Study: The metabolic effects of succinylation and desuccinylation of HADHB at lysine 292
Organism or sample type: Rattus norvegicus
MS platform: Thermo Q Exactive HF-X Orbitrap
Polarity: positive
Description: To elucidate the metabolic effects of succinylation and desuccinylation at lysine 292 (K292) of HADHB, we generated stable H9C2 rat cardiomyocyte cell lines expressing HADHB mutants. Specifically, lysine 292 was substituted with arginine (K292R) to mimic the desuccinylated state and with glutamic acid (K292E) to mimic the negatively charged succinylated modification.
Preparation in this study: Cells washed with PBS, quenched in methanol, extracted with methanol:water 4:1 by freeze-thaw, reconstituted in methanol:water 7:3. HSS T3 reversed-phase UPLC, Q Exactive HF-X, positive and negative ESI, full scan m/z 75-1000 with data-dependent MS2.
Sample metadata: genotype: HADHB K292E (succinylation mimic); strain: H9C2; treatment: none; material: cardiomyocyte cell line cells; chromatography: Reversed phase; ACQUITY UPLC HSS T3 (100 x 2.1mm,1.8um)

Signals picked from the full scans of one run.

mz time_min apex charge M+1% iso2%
153.0111 2.04 1.2e6 - - -
247.0768 2.04 1.1e6 - - -
184.0971 2.05 7.1e6 - - -
212.1498 2.05 3.3e6 - - -
307.5154 2.05 2.8e6 3 46 -
294.6650 2.05 1.8e6 - - -
362.0580 2.05 1.4e6 - - -
133.0859 2.05 9.3e5 - - -
173.1286 2.05 9.3e5 - - -
230.6425 2.06 2.9e6 - - -
433.9005 2.06 2.8e6 - - -
481.2056 2.06 1.3e6 - - -
221.6546 2.06 1.3e6 - - -
244.8188 2.06 1.2e6 - - -
237.6495 2.06 1.0e6 - - -
226.0973 2.06 9.6e5 - - -
81.0535 2.06 9.1e5 - - -
251.0469 2.06 8.9e5 - - -
232.1542 2.08 8.8e6 - - -
305.1822 2.08 6.0e6 3 51 -
224.6317 2.08 3.2e6 2 38 -
223.6339 2.08 2.6e6 - - -
194.0378 2.08 2.1e6 - - -
247.1290 2.08 2.0e6 - - -
180.1361 2.08 1.5e6 - - -
339.0564 2.08 1.4e6 - - -
457.2702 2.08 1.3e6 - - -
315.0632 2.08 1.3e6 - - -
416.8993 2.08 1.0e6 - - -
124.0757 2.08 9.5e5 - - -
392.2097 2.09 1.0e7 2 40 -
508.2837 2.09 1.6e6 - - -
496.2650 2.09 1.5e6 - - -
323.2013 2.09 1.3e6 - - -
261.8096 2.09 1.1e6 - - -
300.1911 2.09 9.5e5 - - -
206.1330 2.10 3.1e6 3 43 -
245.0958 2.10 2.4e6 - - -
496.0159 2.10 1.7e6 2 83 -
282.1470 2.10 1.4e6 - - -
270.1930 2.11 1.4e6 - - -
354.5359 2.13 2.4e6 3 49 -
307.1723 2.13 2.2e6 3 78 -
233.1496 2.13 2.1e6 - - -
298.4975 2.13 2.1e6 - - -
512.5212 2.13 1.8e6 - - -
645.2702 2.13 1.4e6 - - -
332.9316 2.13 1.3e6 - - -
330.2083 2.13 1.3e6 - - -
321.1851 2.13 1.2e6 - - -
351.1997 2.13 1.2e6 - - -
190.6178 2.13 1.2e6 - - -
444.2444 2.13 9.0e5 - - -
309.6631 2.14 4.1e6 2 31 -
260.1575 2.14 3.3e6 - - -
279.1966 2.14 3.1e6 2 25 -
578.3075 2.14 3.0e6 - - -
389.7331 2.14 1.6e6 - - -
349.1829 2.14 1.3e6 - - -
267.1460 2.14 1.2e6 - - -
343.1981 2.14 1.1e6 - - -
516.2284 2.15 9.8e6 2 47 -
391.2326 2.15 8.4e6 2 48 -
274.0920 2.15 5.5e6 - - -
260.4806 2.15 4.5e6 3 42 -
390.2185 2.15 4.5e6 2 45 -
316.8347 2.15 4.4e6 3 45 -
292.1028 2.15 3.5e6 - - -
407.2277 2.15 3.5e6 2 54 -
740.3565 2.15 3.2e6 - - -
504.2650 2.15 3.2e6 2 39 -
578.3005 2.15 3.1e6 - - -
186.1368 2.15 3.0e6 2 23 -
186.4674 2.15 2.3e6 - - -
350.1945 2.15 2.3e6 - - -
425.9994 2.15 2.0e6 - - -
444.5813 2.15 1.3e6 3 90 -
339.2010 2.15 9.4e5 - - -
112.8959 2.15 8.9e5 - - -
336.5140 2.16 3.0e6 3 53 -
426.2504 2.16 2.1e6 - - -
543.1900 2.16 1.6e6 - - -
611.1829 2.16 1.2e6 - - -
312.1789 2.16 1.1e6 - - -
203.1393 2.18 8.3e6 - - -
539.2910 2.18 4.1e6 3 78 -
392.1471 2.18 3.1e6 - - -
346.5447 2.18 2.5e6 3 75 -
196.1202 2.18 1.9e6 - - -
102.6173 2.19 6.2e6 - - -
716.3082 2.19 6.1e6 1 49 -
328.8620 2.19 2.4e6 - - -
329.5027 2.19 1.5e6 - - -
382.2083 2.19 1.1e6 - - -
300.6713 2.19 1.1e6 - - -
96.0453 2.19 9.8e5 - - -
254.4855 2.20 3.5e6 3 51 -
327.5114 2.20 2.9e6 - - -
297.6531 2.20 2.1e6 - - -
206.9916 2.20 8.8e5 - - -
265.1702 2.21 8.3e6 2 38 -
255.8132 2.21 4.1e6 3 37 -
290.5150 2.21 3.6e6 - - -
94.0457 2.21 3.4e6 - - -
168.0637 2.21 2.3e6 - - -
370.8672 2.21 2.0e6 - - -
373.2438 2.21 1.9e6 - - -
258.6635 2.21 1.9e6 - - -
223.0208 2.21 1.8e6 - - -
274.1756 2.23 3.6e6 - - -
146.0812 2.23 3.6e6 - - -
275.8566 2.23 3.2e6 - - -
114.0554 2.23 2.9e6 - - -
247.1146 2.23 2.6e6 - - -
102.1115 2.23 1.1e6 - - -
149.0786 2.24 7.3e6 - - -
89.5074 2.24 6.8e6 - - -
233.6364 2.24 3.9e6 - - -
439.7187 2.24 3.2e6 - - -
279.6856 2.24 2.9e6 - - -
134.0905 2.24 2.8e6 - - -
327.6819 2.24 2.1e6 - - -
363.2186 2.24 1.8e6 - - -
98.9803 2.24 1.3e6 - - -
111.0920 2.24 1.1e6 - - -
80.0500 2.25 1.0e7 - - -
270.1357 2.25 9.2e6 2 21 -
419.2484 2.25 7.2e6 1 23 -
173.0790 2.25 7.0e6 - - -
149.1124 2.25 7.0e6 - - -
174.0846 2.25 6.0e6 - - -
123.0969 2.25 6.0e6 - - -
121.0840 2.25 5.7e6 - - -
467.2719 2.25 2.7e6 - - -
297.0836 2.25 2.3e6 - - -
435.2699 2.25 2.1e6 - - -
274.1530 2.25 1.6e6 - - -
328.1804 2.25 1.5e6 - - -
379.4263 2.25 1.4e6 - - -
136.1063 2.26 9.7e6 - - -
414.2195 2.26 7.6e6 1 33 -
147.0989 2.26 6.8e6 - - -
137.1127 2.26 6.3e6 - - -
90.5266 2.26 5.8e6 - - -
81.5211 2.26 5.6e6 - - -
157.0838 2.26 5.3e6 - - -
254.0923 2.26 4.2e6 - - -
376.7043 2.26 3.5e6 - - -
190.0837 2.26 3.1e6 - - -
133.0844 2.26 3.1e6 - - -
249.0607 2.26 2.8e6 - - -
162.1105 2.26 2.7e6 - - -
146.0913 2.26 2.3e6 - - -
536.7985 2.26 2.2e6 - - -
164.1007 2.26 2.0e6 - - -
244.1655 2.26 2.0e6 - - -
216.7907 2.26 1.9e6 - - -
218.9846 2.26 1.9e6 - - -
95.0799 2.26 1.6e6 - - -
316.1884 2.26 1.5e6 - - -
169.1223 2.26 1.5e6 - - -
248.0843 2.26 1.5e6 - - -
111.5225 2.26 1.4e6 - - -
119.0798 2.26 1.4e6 - - -
94.0736 2.26 1.3e6 - - -
123.0806 2.26 1.2e6 - - -
172.0728 2.26 1.2e6 - - -
130.1593 2.26 1.1e6 - - -
102.1200 2.26 1.1e6 - - -
275.1805 2.26 1.0e6 - - -
79.5869 2.26 1.0e6 - - -
231.1040 2.26 1.0e6 - - -
83.0861 2.26 1.0e6 - - -
170.0601 2.28 1.0e7 1 15 -
143.0732 2.28 5.8e6 - - -
130.0650 2.28 5.7e6 - - -
376.5514 2.28 5.0e6 3 80 -
350.7049 2.28 4.3e6 - - -
229.1549 2.28 3.9e6 - - -
350.9553 2.28 3.8e6 - - -
142.0654 2.28 3.3e6 - - -
208.1164 2.28 2.7e6 - - -
160.0757 2.28 2.5e6 - - -
343.2026 2.28 2.0e6 - - -
295.1653 2.28 1.8e6 - - -
150.0918 2.28 1.6e6 - - -
290.8498 2.28 1.6e6 - - -
219.8185 2.28 1.4e6 - - -
290.1666 2.28 1.0e6 - - -
217.4621 2.29 6.3e6 3 42 -
117.0576 2.29 4.6e6 - - -
253.6358 2.29 3.7e6 - - -
115.0543 2.29 3.1e6 - - -
327.8454 2.29 2.4e6 - - -
409.1859 2.29 2.1e6 - - -
467.6042 2.29 1.4e6 - - -
89.0796 2.29 1.2e6 - - -
210.1656 2.29 1.1e6 - - -
536.2989 2.30 4.3e6 - - -
325.6879 2.30 1.5e6 - - -
135.0808 2.30 1.1e6 - - -
401.2524 2.31 5.8e6 - - -
474.2920 2.31 3.2e6 - - -
247.1645 2.31 2.8e6 - - -
357.8048 2.31 1.7e6 - - -
233.0588 2.31 1.5e6 - - -
121.0285 2.31 1.1e6 - - -
529.2757 2.33 1.0e7 - - -
484.7440 2.33 9.1e6 2 42 -
231.1700 2.33 8.0e6 - - -
529.0271 2.33 7.5e6 2 60 -
236.6656 2.33 3.4e6 - - -
187.0948 2.33 3.1e6 - - -
184.0830 2.33 1.1e6 - - -
239.1619 2.33 1.1e6 - - -
157.1223 2.33 9.0e5 - - -
567.2921 2.34 1.1e7 - - -
410.1063 2.34 5.5e6 - - -
708.8622 2.34 5.2e6 - - -
567.4879 2.34 4.6e6 - - -
201.0726 2.34 4.2e6 - - -
705.0297 2.34 3.1e6 - - -
112.0763 2.34 2.8e6 - - -
272.8263 2.34 2.6e6 - - -
944.1365 2.34 1.7e6 - - -
142.0864 2.34 1.4e6 - - -
428.2377 2.34 1.3e6 - - -
165.1126 2.34 1.3e6 - - -
365.2164 2.34 1.1e6 - - -
173.9847 2.34 1.0e6 - - -
152.0164 2.34 9.2e5 - - -
708.1132 2.35 8.1e6 1 39 -
251.1733 2.35 1.8e6 - - -
419.3162 2.35 1.2e6 - - -
179.0919 2.35 1.1e6 - - -
99.5316 2.35 1.1e6 - - -
206.0404 2.35 1.0e6 - - -
174.0217 2.35 1.0e6 - - -
93.0704 2.35 9.8e5 - - -
328.0116 2.35 8.9e5 - - -
98.5126 2.36 8.1e6 - - -
141.0103 2.36 6.2e6 - - -
244.0120 2.36 3.5e6 - - -
260.1613 2.36 3.1e6 - - -
137.0153 2.36 2.4e6 - - -
222.0290 2.36 2.1e6 - - -
241.0741 2.36 1.7e6 - - -
430.2297 2.36 1.2e6 - - -
199.3113 2.36 1.2e6 - - -
445.7474 2.36 1.1e6 - - -
91.0549 2.37 7.9e6 - - -
564.2945 2.37 7.0e6 2 49 -
277.1049 2.37 6.3e6 1 19 -
272.1774 2.37 3.8e6 2 31 -
369.2041 2.37 2.6e6 - - -
444.2824 2.37 2.3e6 - - -
351.2127 2.37 2.2e6 - - -
331.1975 2.37 2.1e6 - - -
143.0072 2.37 2.0e6 - - -
222.6499 2.37 1.8e6 - - -
545.3302 2.37 1.8e6 - - -
501.2687 2.37 1.8e6 - - -
80.9485 2.37 1.1e6 - - -
135.1170 2.37 8.9e5 - - -
320.1674 2.39 5.7e6 2 36 -
413.9855 2.39 3.0e6 - - -
414.2392 2.39 2.9e6 - - -
256.8497 2.39 2.9e6 - - -
292.6926 2.39 2.7e6 - - -
290.1721 2.39 1.4e6 - - -
103.0550 2.39 9.5e5 - - -
112.8960 2.39 9.2e5 - - -
153.0110 2.39 9.1e5 - - -
494.7141 2.40 7.6e6 2 42 -
293.1827 2.40 5.1e6 2 32 -
264.1808 2.40 3.5e6 - - -
494.9444 2.40 3.5e6 3 69 -
333.8688 2.40 2.9e6 - - -
618.8127 2.40 2.8e6 - - -
678.6036 2.40 2.7e6 - - -
353.1999 2.40 2.6e6 2 72 -
318.1489 2.40 1.6e6 - - -
657.3316 2.40 1.2e6 2 70 -
394.5429 2.40 9.5e5 - - -
261.1440 2.41 6.7e6 - - -
497.2762 2.41 5.2e6 2 42 -
271.1564 2.41 4.8e6 3 49 -
590.5071 2.41 1.7e6 - - -
651.3213 2.41 1.7e6 - - -
730.1674 2.41 1.7e6 - - -
988.4239 2.41 1.7e6 - - -
351.1917 2.41 1.5e6 - - -
521.6719 2.41 1.4e6 - - -
360.1898 2.41 1.4e6 - - -
365.5876 2.41 1.2e6 - - -
728.3911 2.41 1.1e6 - - -
318.7077 2.41 1.1e6 - - -
266.1781 2.41 9.5e5 - - -
513.9375 2.42 6.4e6 3 79 -
362.6897 2.42 5.2e6 2 46 -
362.9418 2.42 4.3e6 - - -
343.5405 2.42 3.8e6 3 66 -
284.6487 2.42 2.7e6 2 36 -
314.5226 2.42 2.6e6 3 58 -
676.3332 2.42 1.6e6 - - -
492.2601 2.42 1.6e6 - - -
676.0867 2.42 1.3e6 - - -
213.9827 2.42 1.2e6 - - -
374.8544 2.42 1.0e6 - - -
318.4391 2.42 9.7e5 - - -
590.7069 2.42 9.4e5 - - -
381.5263 2.44 7.3e6 3 69 -
571.7901 2.44 3.6e6 - - -
428.7463 2.44 2.4e6 2 43 -
262.6365 2.44 2.0e6 - - -
923.3717 2.44 1.5e6 - - -
317.1822 2.44 1.5e6 - - -
251.6649 2.44 1.4e6 - - -
423.2245 2.44 1.3e6 - - -
197.1283 2.44 1.2e6 - - -
228.6626 2.44 1.1e6 - - -
694.8296 2.44 1.0e6 - - -
359.1929 2.44 9.7e5 - - -
335.2789 2.44 9.4e5 - - -
901.3937 2.45 7.7e6 1 48 -
175.0340 2.45 5.9e6 - - -
333.5458 2.45 3.7e6 3 74 -
350.2112 2.45 3.7e6 - - -
266.8418 2.45 3.6e6 3 54 -
244.6577 2.45 3.5e6 - - -
451.2004 2.45 3.0e6 2 50 -
571.5370 2.45 2.1e6 - - -
490.7633 2.45 1.8e6 - - -
238.6378 2.45 1.5e6 - - -
478.1590 2.45 1.5e6 - - -
376.8810 2.45 9.7e5 - - -
191.0083 2.45 8.8e5 - - -
301.6843 2.46 2.2e6 - - -
423.7295 2.46 1.9e6 2 51 -
338.6987 2.46 1.9e6 2 51 -
459.2434 2.46 1.9e6 - - -
363.2163 2.46 1.6e6 - - -
407.7179 2.46 1.5e6 - - -
209.1386 2.46 1.2e6 - - -
227.1758 2.46 1.1e6 - - -
590.3063 2.46 1.0e6 - - -
395.2074 2.48 3.9e6 2 40 -
307.6976 2.48 3.4e6 2 32 -
295.0946 2.48 3.3e6 - - -
442.1467 2.48 3.1e6 1 28 -
789.4110 2.48 2.3e6 1 36 -
241.1727 2.48 2.0e6 - - -
354.4596 2.48 1.3e6 - - -
571.3040 2.49 4.5e6 - - -
260.1515 2.49 3.2e6 - - -
221.5767 2.49 3.2e6 2 25 -
231.1211 2.49 2.9e6 - - -
221.1286 2.49 2.0e6 - - -
379.2087 2.49 1.4e6 - - -
499.7362 2.49 1.4e6 - - -
327.1478 2.49 1.4e6 - - -
449.2253 2.49 1.4e6 - - -
380.2124 2.49 1.3e6 - - -
342.7180 2.49 1.3e6 - - -
682.1089 2.49 1.0e6 - - -
343.2175 2.49 1.0e6 - - -
681.8603 2.49 9.6e5 - - -
286.1758 2.49 9.5e5 - - -
369.3518 2.49 8.9e5 - - -
336.6996 2.50 3.0e6 - - -
275.1596 2.50 2.8e6 - - -
370.2320 2.50 2.4e6 3 39 -
498.2709 2.50 9.5e5 3 134 -
464.7630 2.50 9.3e5 - - -
217.1542 2.51 4.9e6 - - -
255.0902 2.51 1.8e6 - - -
267.1344 2.51 1.7e6 - - -
248.0951 2.51 1.6e6 - - -
419.8884 2.51 1.5e6 3 81 -
357.2149 2.51 1.2e6 - - -
354.7093 2.51 8.9e5 - - -
295.1723 2.53 3.0e6 2 38 -
369.1971 2.53 2.2e6 3 35 -
368.8650 2.53 1.8e6 - - -
245.1869 2.53 1.6e6 - - -
261.5205 2.53 9.6e5 - - -
431.2240 2.53 9.6e5 - - -
291.1461 2.54 7.0e6 2 36 -
365.2094 2.54 4.1e6 2 46 -
338.2179 2.54 2.8e6 3 43 -
337.6892 2.54 1.8e6 - - -
323.6834 2.54 1.7e6 2 45 -
274.1650 2.54 1.3e6 - - -
242.8338 2.54 1.2e6 - - -
295.1298 2.54 1.1e6 - - -
239.0899 2.54 1.1e6 - - -
393.2246 2.54 9.4e5 - - -
416.2505 2.54 9.3e5 - - -
299.6999 2.55 7.1e6 - - -
237.1232 2.55 4.3e6 - - -
